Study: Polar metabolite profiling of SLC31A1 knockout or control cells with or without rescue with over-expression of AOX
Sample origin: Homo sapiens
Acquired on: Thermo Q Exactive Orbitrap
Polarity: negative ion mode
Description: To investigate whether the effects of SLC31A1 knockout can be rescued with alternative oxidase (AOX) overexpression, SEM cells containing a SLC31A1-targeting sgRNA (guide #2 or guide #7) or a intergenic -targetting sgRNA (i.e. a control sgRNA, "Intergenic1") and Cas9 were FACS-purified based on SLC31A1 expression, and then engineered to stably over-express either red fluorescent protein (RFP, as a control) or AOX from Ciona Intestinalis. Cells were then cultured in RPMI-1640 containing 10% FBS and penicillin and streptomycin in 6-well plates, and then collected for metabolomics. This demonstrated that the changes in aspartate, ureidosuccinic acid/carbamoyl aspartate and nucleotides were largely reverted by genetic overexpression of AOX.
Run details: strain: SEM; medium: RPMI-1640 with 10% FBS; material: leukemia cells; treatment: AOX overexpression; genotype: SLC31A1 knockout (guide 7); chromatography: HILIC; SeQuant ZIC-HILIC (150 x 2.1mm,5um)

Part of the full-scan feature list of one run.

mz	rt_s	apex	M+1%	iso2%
230.986	487	1.3e5	-	-
222.992	487	1.3e5	-	-
389.053	487	1.1e5	-	-
390.076	487	1.0e5	-	-
324.047	487	9.9e4	-	-
504.108	487	9.7e4	-	-
318.035	487	9.3e4	-	-
229.959	487	9.1e4	-	-
236.050	487	8.0e4	-	-
117.019	489	1.3e6	-	-
353.054	489	4.3e5	-	-
362.054	489	3.8e5	-	-
351.038	489	3.6e5	-	-
381.049	489	2.7e5	-	-
363.094	489	2.3e5	-	-
249.042	489	2.0e5	-	-
351.075	489	2.0e5	-	-
318.065	489	1.9e5	-	-
369.013	489	1.9e5	-	-
349.078	489	1.9e5	-	-
382.063	489	1.7e5	-	-
305.033	489	1.7e5	-	-
333.028	489	1.4e5	-	-
433.064	489	1.4e5	-	-
352.071	489	1.2e5	-	-
290.070	489	1.0e5	-	-
246.047	489	9.7e4	-	-
616.089	489	9.4e4	-	-
274.077	489	8.9e4	-	-
286.056	489	8.9e4	-	-
326.074	489	8.3e4	-	-
256.046	489	7.2e4	-	-
301.057	489	7.1e4	-	-
361.058	490	9.7e4	-	-
334.059	490	5.7e5	-	-
253.057	490	3.5e5	-	-
279.072	490	1.5e5	-	-
350.042	490	1.5e5	-	-
515.089	490	1.4e5	10	-
367.089	490	1.3e5	14	-
387.057	490	1.2e5	-	-
258.062	490	1.1e5	-	-
359.063	490	1.1e5	-	-
350.976	490	1.1e5	-	-
274.001	490	9.0e4	-	-
228.052	490	8.7e4	-	-
325.999	490	8.2e4	-	-
363.075	490	8.1e4	-	-
317.065	490	7.6e4	-	-
305.052	492	1.0e6	-	-
139.985	492	1.0e6	-	-
234.062	492	3.5e5	-	-
324.066	492	3.1e5	-	-
149.046	492	2.4e5	-	-
245.078	492	1.7e5	-	-
397.965	492	1.7e5	-	-
246.023	492	1.6e5	-	-
365.074	492	1.5e5	-	-
153.031	492	1.5e5	-	-
441.034	492	1.2e5	-	-
347.062	492	1.2e5	-	-
407.064	492	1.1e5	-	-
239.004	492	1.1e5	-	-
506.982	492	1.0e5	-	-
244.986	492	8.7e4	-	-
344.045	492	7.5e4	-	-
563.950	492	7.1e4	-	-
179.020	493	2.8e5	-	-
123.009	493	2.7e5	-	-
267.072	493	1.6e5	-	-
237.125	493	1.2e5	-	-
238.979	493	7.5e4	-	-
406.071	493	7.3e4	-	-
241.218	493	7.2e4	-	-
151.004	495	1.1e6	-	-
201.041	495	5.4e5	-	-
264.073	495	2.3e5	-	-
375.075	495	1.5e5	-	-
109.041	495	1.3e5	-	-
283.045	495	1.2e5	-	-
242.177	495	1.1e5	-	-
391.001	495	9.3e4	-	-
373.016	495	9.2e4	-	-
327.058	496	3.2e5	-	-
200.998	496	2.0e5	-	-
349.040	496	2.0e5	-	-
112.999	496	1.6e5	-	-
144.031	496	1.5e5	-	-
423.079	496	1.3e5	18	-
165.997	496	1.2e5	-	-
258.985	496	1.1e5	-	-
356.056	496	9.2e4	-	-
135.013	496	8.1e4	-	-
329.052	496	7.8e4	-	-
237.062	498	7.6e5	-	-
232.055	498	4.4e5	16	-
320.063	498	3.8e5	-	-
263.089	498	3.4e5	-	-
133.014	498	2.5e5	-	-
120.999	498	2.3e5	-	-
155.035	498	2.3e5	-	-
313.023	498	2.2e5	-	-
372.023	498	2.2e5	-	-
218.031	498	2.0e5	-	-
166.999	498	2.0e5	-	-
159.030	498	1.8e5	-	-
307.031	498	1.5e5	-	-
325.042	498	1.4e5	-	-
163.081	498	1.4e5	-	-
321.028	498	1.3e5	-	-
405.085	498	1.2e5	-	-
138.986	498	1.2e5	-	-
112.004	498	1.1e5	-	-
401.057	498	1.0e5	-	-
330.021	498	9.6e4	-	-
361.041	498	9.4e4	-	-
354.068	498	8.8e4	-	-
377.035	498	8.8e4	-	-
350.079	498	7.3e4	-	-
459.101	498	7.2e4	-	-
135.025	499	7.0e5	-	-
257.982	499	5.7e5	-	-
145.022	499	5.0e5	-	-
88.988	499	4.5e5	-	-
201.052	499	4.1e5	-	-
125.007	499	1.5e5	-	-
162.041	499	1.5e5	-	-
280.029	499	1.2e5	-	-
495.079	499	1.0e5	-	-
259.985	499	1.0e5	-	-
380.091	499	9.5e4	-	-
334.090	499	9.2e4	-	-
303.050	499	8.9e4	-	-
247.027	499	8.6e4	-	-
101.005	499	7.6e4	-	-
333.028	501	8.3e4	-	-
213.982	501	4.8e5	-	-
125.024	501	3.7e5	-	-
144.966	501	3.6e5	-	-
248.974	501	2.0e5	-	-
279.072	501	1.9e5	-	-
143.035	501	1.8e5	-	-
467.085	501	1.7e5	-	-
199.991	501	1.4e5	-	-
221.067	501	1.4e5	-	-
144.996	501	1.4e5	-	-
114.056	501	1.3e5	-	-
244.986	501	9.0e4	-	-
255.063	501	9.0e4	-	-
135.986	501	9.0e4	-	-
397.080	501	8.3e4	-	-
390.105	501	8.2e4	-	-
381.031	501	8.2e4	-	-
607.941	501	7.8e4	-	-
593.101	502	1.4e5	39	-
219.176	502	2.7e5	-	-
290.100	502	1.6e5	-	-
215.056	502	1.6e5	-	-
118.030	502	1.3e5	-	-
411.099	502	1.2e5	-	-
135.945	502	1.1e5	-	-
209.989	502	8.8e4	-	-
177.004	502	8.5e4	-	-
354.057	502	8.0e4	-	-
275.078	502	7.9e4	-	-
273.062	502	7.1e4	-	-
293.069	504	1.4e5	-	-
109.041	504	1.4e5	-	-
402.014	504	1.3e5	-	-
123.056	504	1.3e5	-	-
252.034	504	1.2e5	-	-
185.009	504	1.1e5	-	-
116.983	504	1.1e5	-	-
269.030	504	9.8e4	-	-
363.074	504	9.5e4	-	-
152.036	504	9.5e4	-	-
238.065	504	9.4e4	-	-
142.051	504	9.1e4	-	-
227.202	505	1.3e5	-	-
393.094	505	7.2e4	-	-
371.020	505	1.2e6	-	-
168.013	505	1.1e6	-	-
145.009	505	1.1e6	-	-
231.062	505	4.9e5	-	-
123.061	505	2.7e5	-	-
233.067	505	1.7e5	-	-
96.977	505	1.6e5	-	-
199.171	505	1.6e5	-	-
378.066	505	1.2e5	-	-
317.051	505	1.1e5	-	-
333.084	505	9.3e4	-	-
405.087	505	9.2e4	-	-
370.089	505	9.0e4	-	-
350.975	505	8.9e4	-	-
280.984	505	8.6e4	-	-
230.986	505	8.3e4	-	-
404.046	505	8.1e4	-	-
256.046	505	7.2e4	-	-
294.084	505	7.1e4	-	-
308.099	507	1.4e5	-	-
71.014	507	1.4e6	-	-
291.072	507	7.1e5	-	-
369.086	507	3.6e5	-	-
255.992	507	2.5e5	-	-
212.002	507	2.2e5	-	-
135.056	507	1.9e5	-	-
395.046	507	1.4e5	-	-
163.061	507	1.3e5	-	-
171.067	507	1.1e5	-	-
463.110	507	9.8e4	-	-
451.022	507	9.3e4	-	-
257.078	507	8.3e4	-	-
241.036	507	7.8e4	-	-
429.090	507	7.3e4	-	-
354.057	507	7.3e4	-	-
203.020	508	1.2e6	-	-
145.008	508	1.0e6	-	-
331.088	508	3.6e5	-	-
153.031	508	2.1e5	-	-
307.067	508	1.4e5	-	-
355.034	508	1.4e5	-	-
111.020	508	1.3e5	-	-
222.999	508	1.3e5	-	-
375.057	508	1.3e5	-	-
112.012	508	9.0e4	-	-
303.466	508	8.3e4	-	-
353.018	508	6.9e4	-	-
339.118	510	7.2e4	-	-
341.080	510	4.4e5	-	-
353.071	510	3.5e5	-	-
193.036	510	2.9e5	-	-
329.073	510	2.8e5	-	-
135.025	510	2.4e5	-	-
364.069	510	1.7e5	-	-
198.986	510	1.1e5	-	-
86.001	510	1.1e5	-	-
451.091	510	1.0e5	-	-
251.078	510	8.5e4	-	-
211.025	510	8.1e4	-	-
369.046	510	7.8e4	-	-
375.105	510	7.1e4	-	-
364.057	511	5.0e5	-	-
333.046	511	3.5e5	-	-
137.025	511	2.4e5	-	-
373.045	511	2.4e5	-	-
207.051	511	1.9e5	-	-
228.000	511	1.9e5	-	-
168.048	511	1.7e5	-	-
211.002	511	1.3e5	-	-
368.090	511	1.2e5	-	-
380.065	511	1.1e5	-	-
519.102	511	1.0e5	14	-
158.993	511	9.6e4	-	-
513.089	511	8.9e4	-	-
301.057	511	8.5e4	-	-
371.064	511	8.0e4	-	-
293.088	511	7.7e4	-	-
392.037	511	7.3e4	-	-
221.031	513	1.8e5	-	-
130.051	513	1.3e6	-	-
145.009	513	8.3e5	-	-
165.034	513	7.7e5	-	-
357.068	513	4.6e5	-	-
91.022	513	4.1e5	-	-
106.996	513	4.1e5	-	-
165.099	513	3.7e5	-	-
116.035	513	2.8e5	-	-
154.062	513	2.7e5	-	-
283.265	513	2.3e5	-	-
183.000	513	2.1e5	-	-
228.010	513	1.9e5	-	-
142.015	513	1.7e5	-	-
163.062	513	1.5e5	-	-
127.040	513	1.4e5	-	-
121.041	513	1.4e5	-	-
143.072	513	1.2e5	-	-
440.152	513	1.2e5	-	-
156.031	513	9.1e4	-	-
301.068	513	9.0e4	-	-
273.062	513	8.0e4	-	-
294.070	513	8.0e4	-	-
421.012	513	7.0e4	-	-
163.074	514	5.8e5	-	-
130.015	514	5.7e5	-	-
439.149	514	4.6e5	-	-
319.079	514	2.1e5	-	-
219.071	514	1.8e5	-	-
115.040	514	1.7e5	-	-
226.018	514	1.4e5	-	-
112.999	514	1.4e5	-	-
221.067	514	1.1e5	-	-
382.080	514	1.1e5	-	-
431.075	514	8.9e4	-	-
165.049	516	7.0e5	-	-
145.021	516	6.6e5	-	-
461.075	516	6.0e5	21	4
74.025	516	2.6e5	-	-
233.031	516	2.4e5	-	-
95.980	516	2.1e5	-	-
269.014	516	2.0e5	-	-
460.078	516	1.7e5	-	-
428.096	516	1.1e5	-	-
304.068	516	1.1e5	-	-
383.986	516	1.0e5	-	-
102.028	516	8.1e4	-	-
609.116	516	8.1e4	-	-
257.078	516	8.1e4	-	-
335.019	516	7.9e4	-	-
402.118	516	7.8e4	-	-
347.027	516	7.7e4	-	-
469.102	516	7.4e4	-	-
356.111	516	7.3e4	-	-
371.047	516	7.0e4	-	-
439.091	517	2.3e5	22	-
381.085	517	2.2e5	-	-
171.007	517	5.5e5	-	-
318.097	517	3.8e5	-	-
419.064	517	3.0e5	21	-
383.065	517	2.8e5	29	-
143.108	517	2.1e5	-	-
242.080	517	1.9e5	-	-
256.096	517	1.9e5	-	-
151.051	517	1.9e5	-	-
111.020	517	1.4e5	-	-
115.076	517	1.4e5	-	-
292.073	517	1.3e5	-	-
199.991	517	1.2e5	-	-
365.073	517	1.2e5	-	-
665.123	517	1.2e5	45	-
422.144	517	1.1e5	-	-
362.042	517	9.3e4	-	-
513.119	517	8.0e4	-	-
371.084	517	7.9e4	-	-
411.095	517	7.7e4	-	-
503.104	517	7.2e4	-	-
247.035	517	7.2e4	-	-
71.014	519	1.3e6	-	-
119.035	519	9.8e5	-	-
76.970	519	3.8e5	-	-
363.057	519	3.7e5	-	-
229.083	519	1.5e5	-	-
193.024	519	1.4e5	-	-
289.056	519	1.3e5	-	-
263.003	519	1.1e5	-	-
381.050	519	1.1e5	-	-
408.060	519	1.1e5	-	-
259.985	519	1.0e5	-	-
230.987	519	9.5e4	-	-
465.071	519	9.4e4	-	-
297.047	519	9.2e4	-	-
389.034	519	8.3e4	-	-
397.100	519	7.4e4	-	-
112.988	520	1.2e6	-	-
348.063	520	1.1e6	-	-
319.049	520	6.2e5	-	-
165.020	520	5.4e5	-	-
664.120	520	4.8e5	-	-
421.062	520	4.8e5	6	-
353.993	520	4.7e5	-	-
217.036	520	4.0e5	-	-
88.988	520	3.8e5	-	-
223.046	520	3.8e5	-	-
342.077	520	3.6e5	-	-
449.075	520	3.3e5	-	-
369.004	520	3.2e5	-	-
266.060	520	3.0e5	-	-
246.034	520	2.9e5	-	-
318.052	520	1.9e5	-	-
229.036	520	1.8e5	-	-
379.070	520	1.7e5	-	-
429.049	520	1.6e5	-	-
618.103	520	1.3e5	-	-
238.979	520	1.3e5	-	-
331.050	520	1.3e5	-	-
277.145	520	1.2e5	-	-
383.084	520	1.1e5	-	-
413.095	520	1.1e5	-	-
407.063	520	1.1e5	-	-
419.085	520	1.1e5	-	-
615.185	520	1.0e5	-	-
442.093	520	1.0e5	-	-
445.077	520	1.0e5	-	-
232.984	520	9.9e4	-	-
425.058	520	9.6e4	-	-
454.057	520	9.5e4	-	-
245.078	520	9.4e4	-	-
322.050	520	9.2e4	-	-
264.044	520	9.0e4	-	-
232.055	520	8.8e4	-	-
420.086	520	8.6e4	-	-
347.044	521	8.8e5	-	-
343.043	521	8.0e5	23	-
432.128	521	4.1e5	24	-
346.047	521	2.4e5	-	-
619.100	521	2.2e5	26	-
448.078	522	2.4e5	-	-
271.004	522	2.2e5	-	-
445.100	522	2.1e5	-	-
391.053	522	1.9e5	-	-
278.999	522	1.8e5	-	-
